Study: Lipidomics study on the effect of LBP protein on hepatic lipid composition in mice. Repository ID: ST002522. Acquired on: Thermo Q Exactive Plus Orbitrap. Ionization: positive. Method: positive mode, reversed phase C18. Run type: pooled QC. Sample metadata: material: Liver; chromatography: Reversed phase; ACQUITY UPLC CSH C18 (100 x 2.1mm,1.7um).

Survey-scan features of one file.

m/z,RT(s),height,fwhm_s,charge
898.7838,777,1.4e6,21,1
603.5323,777,1.3e6,6,-
674.6066,777,1.3e6,6,-
832.5823,777,1.2e6,6,1
650.6416,777,1.1e6,7,-
785.5845,777,1.1e6,6,-
575.5025,777,1.1e6,17,-
615.4969,777,1.1e6,5,-
641.5115,777,1.0e6,14,-
740.5225,777,1.0e6,11,1
846.7540,777,9.5e5,10,-
960.7616,777,9.5e5,7,1
684.5562,777,9.4e5,12,1
1026.7727,777,8.8e5,6,1
936.6908,777,8.7e5,6,1
870.7524,777,8.4e5,12,-
579.5335,778,1.3e7,6,1
1216.0638,778,1.2e7,5,1
635.5006,778,4.8e6,5,1
997.7342,778,1.9e6,6,-
956.7363,778,1.6e6,6,1
313.2727,780,2.7e6,7,-
904.7565,780,1.8e6,22,1
716.6173,780,1.5e6,7,-
1242.0774,780,1.4e6,13,1
782.6285,780,1.3e6,26,1
876.7258,780,1.1e6,13,1
884.7315,780,1.0e6,9,1
597.5448,780,1.0e6,5,-
1052.7891,780,8.8e5,9,-
1434.2177,781,3.4e6,5,-
808.6448,781,2.6e6,9,1
847.7218,781,1.8e6,8,-
772.6227,782,1.6e7,10,1
203.9275,782,1.2e7,6,2
749.5467,782,1.1e7,9,1
204.1720,782,8.8e6,7,-
204.1782,782,5.9e6,6,-
816.6104,782,4.4e6,7,-
815.2753,782,2.2e6,7,-
